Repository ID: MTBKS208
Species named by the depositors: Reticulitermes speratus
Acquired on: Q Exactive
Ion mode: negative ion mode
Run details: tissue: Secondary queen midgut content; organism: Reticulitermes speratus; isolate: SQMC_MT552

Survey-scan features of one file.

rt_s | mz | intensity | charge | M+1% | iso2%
3505 | 395.927 | 1.9e4 | - | - | -
3505 | 560.947 | 1.8e4 | - | - | -
3507 | 299.866 | 2.9e4 | - | - | -
3507 | 430.895 | 2.7e4 | - | - | -
3507 | 453.004 | 2.6e4 | - | - | -
3507 | 657.716 | 2.5e4 | - | - | -
3507 | 533.773 | 2.0e4 | - | - | -
3507 | 350.929 | 1.8e4 | - | - | -
3507 | 296.997 | 1.7e4 | - | - | -
3507 | 340.012 | 1.5e4 | - | - | -
3509 | 570.733 | 2.5e4 | - | - | -
3509 | 253.144 | 2.4e4 | - | - | -
3509 | 242.937 | 2.3e4 | - | - | -
3509 | 391.031 | 2.2e4 | - | - | -
3509 | 546.807 | 2.1e4 | - | - | -
3509 | 572.066 | 1.8e4 | - | - | -
3512 | 482.838 | 2.7e4 | - | - | -
3512 | 397.908 | 2.2e4 | - | - | -
3512 | 648.712 | 1.8e4 | - | - | -
3512 | 316.909 | 1.6e4 | - | - | -
3514 | 642.284 | 3.4e4 | - | - | -
3514 | 311.852 | 2.9e4 | - | - | -
3514 | 554.742 | 2.6e4 | - | - | -
3514 | 481.837 | 2.4e4 | - | - | -
3514 | 588.039 | 2.0e4 | - | - | -
3514 | 520.776 | 1.9e4 | - | - | -
3514 | 510.186 | 1.9e4 | - | - | -
3514 | 343.045 | 1.6e4 | - | - | -
3516 | 428.997 | 3.5e4 | - | - | -
3516 | 503.781 | 2.7e4 | - | - | -
3516 | 391.914 | 1.8e4 | - | - | -
3516 | 239.129 | 1.5e4 | - | - | -
3519 | 319.887 | 3.1e4 | - | - | -
3519 | 547.804 | 2.6e4 | - | - | -
3519 | 498.031 | 2.4e4 | - | - | -
3519 | 371.900 | 2.2e4 | - | - | -
3519 | 411.952 | 2.0e4 | - | - | -
3519 | 237.930 | 2.0e4 | - | - | -
3519 | 320.864 | 1.5e4 | - | - | -
3521 | 567.941 | 3.0e4 | - | - | -
3521 | 616.713 | 2.0e4 | - | - | -
3521 | 372.008 | 1.9e4 | - | - | -
3521 | 362.972 | 1.8e4 | - | - | -
3521 | 379.935 | 1.7e4 | - | - | -
3523 | 466.792 | 3.2e4 | - | - | -
3523 | 500.176 | 2.6e4 | - | - | -
3523 | 324.964 | 2.6e4 | - | - | -
3523 | 404.846 | 2.1e4 | - | - | -
3523 | 671.811 | 2.1e4 | - | - | -
3526 | 391.984 | 1.8e4 | - | - | -
3526 | 551.842 | 1.8e4 | - | - | -
3526 | 278.903 | 1.6e4 | - | - | -
3528 | 525.843 | 3.0e4 | - | - | -
3528 | 349.903 | 3.0e4 | - | - | -
3528 | 441.786 | 2.5e4 | - | - | -
3528 | 395.942 | 2.2e4 | - | - | -
3528 | 226.962 | 1.7e4 | - | - | -
3528 | 300.005 | 1.7e4 | - | - | -
3530 | 614.715 | 1.9e4 | - | - | -
3530 | 378.778 | 1.9e4 | - | - | -
3530 | 460.036 | 1.7e4 | - | - | -
3530 | 326.846 | 1.6e4 | - | - | -
3532 | 469.926 | 3.5e4 | - | - | -
3532 | 551.746 | 3.3e4 | - | - | -
3532 | 382.000 | 1.8e4 | - | - | -
3535 | 662.712 | 2.8e4 | - | - | -
3535 | 380.957 | 2.1e4 | - | - | -
3535 | 249.149 | 2.0e4 | - | - | -
3535 | 226.923 | 1.5e4 | - | - | -
3537 | 509.796 | 3.0e4 | - | - | -
3537 | 497.885 | 2.5e4 | - | - | -
3537 | 551.820 | 2.3e4 | - | - | -
3537 | 371.901 | 2.1e4 | - | - | -
3537 | 233.946 | 1.7e4 | - | - | -
3537 | 230.986 | 1.7e4 | - | - | -
3537 | 377.844 | 1.6e4 | - | - | -
3537 | 424.930 | 1.5e4 | - | - | -
3540 | 584.745 | 3.5e4 | - | - | -
3540 | 475.946 | 2.3e4 | - | - | -
3540 | 416.026 | 2.1e4 | - | - | -
3540 | 304.025 | 2.1e4 | - | - | -
3540 | 341.913 | 1.6e4 | - | - | -
3540 | 277.181 | 1.6e4 | - | - | -
3540 | 434.037 | 1.5e4 | - | - | -
3542 | 429.029 | 3.3e4 | - | - | -
3542 | 644.715 | 2.7e4 | - | - | -
3542 | 595.752 | 2.1e4 | - | - | -
3542 | 372.008 | 2.1e4 | - | - | -
3542 | 567.794 | 2.1e4 | - | - | -
3542 | 264.934 | 2.0e4 | - | - | -
3542 | 339.838 | 2.0e4 | - | - | -
3542 | 428.887 | 2.0e4 | - | - | -
3542 | 553.888 | 1.9e4 | - | - | -
3542 | 533.291 | 1.7e4 | - | - | -
3542 | 513.838 | 1.7e4 | - | - | -
3542 | 421.833 | 1.6e4 | - | - | -
3542 | 352.837 | 1.6e4 | - | - | -
3542 | 459.805 | 1.4e4 | - | - | -
3544 | 610.265 | 3.0e4 | - | - | -
3544 | 353.927 | 2.0e4 | - | - | -
3544 | 471.836 | 1.9e4 | - | - | -
3544 | 587.856 | 1.5e4 | - | - | -
3546 | 446.988 | 2.3e4 | - | - | -
3546 | 376.964 | 2.3e4 | - | - | -
3546 | 523.774 | 2.2e4 | - | - | -
3546 | 326.830 | 2.0e4 | - | - | -
3546 | 344.979 | 2.0e4 | - | - | -
3548 | 229.920 | 2.8e4 | - | - | -
3548 | 544.783 | 2.1e4 | - | - | -
3548 | 326.187 | 1.9e4 | - | - | -
3548 | 546.807 | 1.9e4 | - | - | -
3548 | 260.916 | 1.8e4 | - | - | -
3548 | 325.960 | 1.7e4 | - | - | -
3550 | 434.892 | 3.3e4 | - | - | -
3550 | 399.927 | 2.1e4 | - | - | -
3550 | 490.755 | 2.0e4 | - | - | -
3550 | 460.036 | 1.8e4 | - | - | -
3550 | 525.888 | 1.6e4 | - | - | -
3550 | 295.043 | 1.6e4 | - | - | -
3550 | 340.203 | 1.4e4 | - | - | -
3553 | 521.773 | 2.5e4 | - | - | -
3553 | 616.713 | 2.2e4 | - | - | -
3553 | 473.950 | 2.2e4 | - | - | -
3553 | 391.871 | 1.8e4 | - | - | -
3555 | 227.894 | 3.0e4 | - | - | -
3555 | 554.840 | 2.8e4 | - | - | -
3555 | 251.982 | 2.7e4 | - | - | -
3555 | 304.869 | 2.1e4 | - | - | -
3555 | 480.990 | 2.1e4 | - | - | -
3555 | 645.904 | 1.9e4 | - | - | -
3558 | 535.772 | 2.7e4 | - | - | -
3558 | 337.862 | 2.3e4 | - | - | -
3558 | 391.985 | 2.1e4 | - | - | -
3558 | 356.914 | 1.7e4 | - | - | -
3558 | 538.769 | 1.6e4 | - | - | -
3558 | 356.877 | 1.5e4 | - | - | -
3560 | 625.820 | 3.5e4 | - | - | -
3560 | 340.854 | 3.2e4 | - | - | -
3560 | 325.993 | 3.1e4 | - | - | -
3560 | 507.797 | 2.9e4 | - | - | -
3560 | 471.784 | 2.5e4 | - | - | -
3560 | 646.714 | 2.4e4 | - | - | -
3560 | 326.904 | 1.6e4 | - | - | -
3560 | 777.637 | 1.4e4 | - | - | -
3562 | 728.696 | 3.3e4 | - | - | -
3562 | 539.786 | 3.2e4 | - | - | -
3562 | 541.786 | 3.1e4 | - | - | -
3562 | 369.843 | 2.8e4 | - | - | -
3562 | 452.789 | 2.8e4 | - | - | -
3562 | 311.973 | 2.6e4 | - | - | -
3562 | 441.974 | 2.6e4 | - | - | -
3562 | 271.007 | 2.1e4 | - | - | -
3562 | 290.854 | 2.1e4 | - | - | -
3562 | 433.898 | 2.0e4 | - | - | -
3564 | 282.950 | 3.0e4 | - | - | -
3564 | 486.787 | 2.2e4 | - | - | -
3564 | 395.927 | 2.2e4 | - | - | -
3564 | 244.985 | 2.2e4 | - | - | -
3566 | 323.900 | 2.1e4 | - | - | -
3566 | 393.819 | 1.4e4 | - | - | -
